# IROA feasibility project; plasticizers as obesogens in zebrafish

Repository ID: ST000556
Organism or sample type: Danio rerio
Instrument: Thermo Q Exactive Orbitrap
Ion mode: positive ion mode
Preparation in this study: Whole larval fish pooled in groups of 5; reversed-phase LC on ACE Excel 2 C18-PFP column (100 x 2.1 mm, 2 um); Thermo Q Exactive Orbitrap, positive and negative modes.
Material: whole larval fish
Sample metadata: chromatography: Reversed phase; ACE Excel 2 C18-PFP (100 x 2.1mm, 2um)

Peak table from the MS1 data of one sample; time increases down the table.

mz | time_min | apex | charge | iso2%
171.038 | 11.46 | 5.5e4 | - | -
172.038 | 11.46 | 3.6e4 | - | -
88.023 | 11.47 | 2.4e5 | - | -
89.507 | 11.47 | 1.1e5 | - | -
384.123 | 11.47 | 9.5e4 | 1 | -
108.536 | 11.47 | 8.7e4 | - | -
647.240 | 11.47 | 5.0e4 | 1 | -
162.031 | 11.47 | 3.8e4 | - | -
111.541 | 11.47 | 3.0e5 | - | -
142.539 | 11.47 | 2.3e5 | - | -
163.554 | 11.47 | 1.1e5 | - | -
674.507 | 11.47 | 5.6e4 | 1 | -
103.037 | 11.47 | 4.9e4 | - | -
389.102 | 11.47 | 3.7e4 | - | -
90.507 | 11.48 | 5.3e4 | - | -
407.298 | 11.48 | 4.8e4 | - | -
154.539 | 11.48 | 4.6e4 | - | -
83.536 | 11.48 | 4.5e4 | - | -
425.328 | 11.48 | 3.9e4 | - | -
369.188 | 11.49 | 4.2e4 | - | -
111.055 | 11.49 | 3.6e4 | - | -
424.327 | 11.49 | 1.5e5 | - | -
429.282 | 11.49 | 5.7e4 | - | -
89.507 | 11.49 | 1.0e5 | - | -
102.060 | 11.49 | 6.6e4 | - | -
99.513 | 11.50 | 1.4e5 | - | -
90.549 | 11.50 | 4.5e4 | - | -
227.164 | 11.52 | 6.0e4 | - | -
245.174 | 11.52 | 1.4e5 | 1 | -
208.039 | 11.52 | 5.4e4 | - | -
251.126 | 11.52 | 4.9e4 | - | -
83.517 | 11.53 | 5.4e4 | - | -
255.156 | 11.53 | 3.7e4 | - | -
90.507 | 11.54 | 5.2e4 | - | -
106.029 | 11.54 | 3.6e4 | - | -
151.075 | 11.54 | 1.7e5 | 1 | -
195.138 | 11.54 | 7.0e4 | - | -
172.169 | 11.54 | 5.0e4 | - | -
97.515 | 11.54 | 4.6e4 | - | -
213.148 | 11.54 | 3.8e4 | - | -
230.247 | 11.55 | 4.7e4 | - | -
89.507 | 11.56 | 1.0e5 | - | -
90.507 | 11.56 | 5.6e4 | - | -
343.295 | 11.57 | 1.0e5 | 1 | -
169.159 | 11.57 | 8.0e4 | 1 | -
241.203 | 11.57 | 3.9e4 | - | -
89.507 | 11.58 | 1.0e5 | - | -
123.049 | 11.58 | 8.7e4 | - | -
102.062 | 11.58 | 5.9e4 | - | -
91.524 | 11.58 | 5.9e4 | - | -
229.143 | 11.59 | 1.0e5 | - | -
186.019 | 11.59 | 4.3e4 | - | -
90.503 | 11.59 | 4.8e4 | - | -
293.109 | 11.59 | 4.7e4 | - | -
289.175 | 11.59 | 3.9e4 | - | -
272.221 | 11.60 | 4.4e4 | - | -
148.977 | 11.60 | 4.3e4 | - | -
152.947 | 11.60 | 4.1e4 | - | -
73.532 | 11.61 | 5.2e4 | - | -
83.517 | 11.62 | 4.8e4 | - | -
137.132 | 11.63 | 1.4e5 | 1 | -
289.236 | 11.65 | 7.9e4 | 1 | -
145.122 | 11.65 | 7.6e4 | - | -
73.065 | 11.65 | 6.6e4 | - | -
169.122 | 11.65 | 5.5e4 | - | -
165.091 | 11.66 | 3.8e4 | - | -
255.158 | 11.66 | 1.3e5 | 1 | -
272.185 | 11.66 | 4.8e4 | 1 | -
90.549 | 11.66 | 4.5e4 | - | -
313.236 | 11.67 | 2.8e5 | 1 | -
205.615 | 11.67 | 2.3e5 | 2 | -
343.226 | 11.67 | 3.8e4 | - | -
185.115 | 11.67 | 6.5e4 | - | -
396.272 | 11.67 | 4.0e4 | - | -
348.201 | 11.68 | 1.4e5 | 1 | -
353.156 | 11.68 | 7.7e4 | 1 | -
113.059 | 11.69 | 6.1e4 | - | -
225.148 | 11.69 | 1.5e5 | 1 | -
89.507 | 11.69 | 1.0e5 | - | -
210.112 | 11.70 | 3.7e4 | - | -
82.022 | 11.72 | 1.1e5 | - | -
73.532 | 11.72 | 5.2e4 | - | -
102.063 | 11.73 | 4.8e4 | - | -
155.106 | 11.74 | 1.4e5 | 1 | -
89.507 | 11.74 | 1.0e5 | - | -
109.101 | 11.74 | 5.5e4 | - | -
247.130 | 11.75 | 5.4e4 | 1 | -
83.517 | 11.77 | 4.5e4 | - | -
193.973 | 11.78 | 4.2e4 | - | -
295.189 | 11.78 | 8.5e4 | 1 | -
79.018 | 11.79 | 2.6e5 | - | -
213.148 | 11.79 | 1.2e5 | 1 | -
82.022 | 11.79 | 1.1e5 | - | -
111.522 | 11.80 | 5.4e4 | - | -
102.007 | 11.81 | 6.3e4 | - | -
265.178 | 11.81 | 4.1e4 | - | -
304.175 | 11.81 | 2.7e5 | - | -
113.060 | 11.81 | 2.3e5 | 1 | -
287.148 | 11.81 | 5.1e4 | - | -
837.257 | 11.81 | 5.0e4 | 1 | -
299.185 | 11.81 | 4.2e4 | - | -
90.507 | 11.82 | 5.9e4 | - | -
79.018 | 11.84 | 2.3e5 | - | -
73.532 | 11.85 | 4.6e4 | - | -
172.169 | 11.85 | 6.5e4 | - | -
209.154 | 11.87 | 1.1e5 | 1 | -
83.517 | 11.87 | 4.4e4 | - | -
261.087 | 11.87 | 4.2e4 | - | -
317.149 | 11.88 | 9.6e4 | 1 | -
89.507 | 11.88 | 9.1e4 | - | -
88.023 | 11.88 | 1.2e5 | - | -
193.086 | 11.88 | 3.6e4 | - | -
176.554 | 11.89 | 3.7e4 | - | -
188.062 | 11.90 | 6.2e4 | 2 | -
102.062 | 11.90 | 4.8e4 | - | -
309.169 | 11.91 | 3.7e4 | 1 | -
186.185 | 11.92 | 6.4e4 | 1 | -
487.322 | 11.92 | 4.3e4 | 1 | -
482.370 | 11.93 | 2.1e5 | 1 | 6
171.138 | 11.93 | 1.3e5 | 1 | -
465.341 | 11.93 | 5.6e4 | 1 | -
177.127 | 11.95 | 3.7e4 | - | -
134.045 | 11.96 | 4.1e4 | - | -
89.507 | 11.96 | 9.5e4 | - | -
139.111 | 11.97 | 9.6e4 | 1 | -
157.122 | 11.98 | 1.2e5 | 1 | -
169.159 | 11.98 | 7.5e4 | 1 | -
167.107 | 11.99 | 3.7e4 | - | -
229.179 | 12.00 | 4.9e4 | - | -
259.189 | 12.01 | 6.2e4 | 1 | -
293.174 | 12.01 | 5.3e4 | 1 | -
235.130 | 12.01 | 4.3e4 | - | -
79.018 | 12.02 | 2.4e5 | - | -
92.522 | 12.02 | 1.4e5 | - | -
255.158 | 12.02 | 7.3e4 | 1 | -
367.332 | 12.04 | 6.7e4 | 1 | -
389.313 | 12.04 | 3.8e4 | 1 | -
89.507 | 12.05 | 9.2e4 | - | -
172.169 | 12.06 | 1.6e5 | 1 | -
79.018 | 12.09 | 2.2e5 | - | -
209.190 | 12.10 | 7.8e4 | 1 | -
183.137 | 12.10 | 5.0e4 | - | -
219.138 | 12.11 | 8.2e4 | 1 | -
181.086 | 12.11 | 8.6e4 | 1 | -
544.340 | 12.11 | 3.8e4 | - | -
219.606 | 12.12 | 8.8e4 | 2 | -
262.143 | 12.12 | 3.0e5 | 1 | -
203.107 | 12.12 | 2.1e5 | 1 | -
328.210 | 12.12 | 8.1e4 | 1 | -
199.093 | 12.12 | 8.0e4 | 2 | -
161.096 | 12.12 | 7.7e4 | - | -
221.117 | 12.12 | 3.6e4 | - | -
502.291 | 12.13 | 7.4e4 | 1 | -
79.018 | 12.14 | 2.2e5 | - | -
79.018 | 12.16 | 2.1e5 | - | -
89.507 | 12.17 | 8.6e4 | - | -
216.096 | 12.17 | 7.9e4 | 2 | -
333.166 | 12.18 | 1.7e5 | 1 | -
293.174 | 12.19 | 5.5e4 | - | -
209.154 | 12.19 | 2.6e5 | 1 | -
153.127 | 12.20 | 5.6e4 | - | -
317.279 | 12.20 | 5.6e4 | - | -
309.169 | 12.22 | 9.0e4 | 1 | -
89.507 | 12.22 | 8.2e4 | - | -
135.080 | 12.22 | 1.0e5 | - | -
227.200 | 12.24 | 7.4e4 | - | -
88.023 | 12.24 | 1.3e5 | - | -
263.221 | 12.24 | 3.8e4 | - | -
280.248 | 12.25 | 3.6e4 | - | -
285.205 | 12.25 | 5.6e4 | - | -
90.507 | 12.27 | 4.7e4 | - | -
89.507 | 12.27 | 7.9e4 | - | -
373.294 | 12.27 | 4.0e4 | 1 | -
241.178 | 12.27 | 3.8e4 | - | -
295.189 | 12.29 | 7.0e4 | 1 | -
540.411 | 12.30 | 1.6e5 | 1 | 7
79.018 | 12.31 | 2.1e5 | - | -
318.300 | 12.31 | 1.1e5 | 1 | -
90.507 | 12.31 | 4.6e4 | - | -
523.385 | 12.31 | 4.8e4 | 1 | -
288.289 | 12.31 | 3.7e4 | - | -
102.061 | 12.32 | 4.3e4 | - | -
345.226 | 12.34 | 4.0e4 | 1 | -
413.288 | 12.35 | 1.2e5 | 1 | -
373.294 | 12.35 | 7.2e4 | 1 | -
391.306 | 12.35 | 5.5e4 | 1 | -
355.283 | 12.35 | 4.1e4 | - | -
171.138 | 12.35 | 2.1e5 | 1 | -
255.195 | 12.36 | 8.9e4 | 1 | -
183.174 | 12.36 | 6.1e4 | 1 | -
89.507 | 12.37 | 7.1e4 | - | -
277.176 | 12.37 | 6.9e4 | 1 | -
153.091 | 12.37 | 4.0e4 | - | -
111.117 | 12.37 | 1.4e5 | 1 | -
331.002 | 12.37 | 8.4e4 | 1 | -
239.162 | 12.37 | 5.3e4 | - | -
327.006 | 12.37 | 2.9e5 | 1 | 90
348.988 | 12.37 | 6.3e4 | - | -
350.987 | 12.37 | 6.1e4 | - | -
290.268 | 12.38 | 7.1e4 | 1 | -
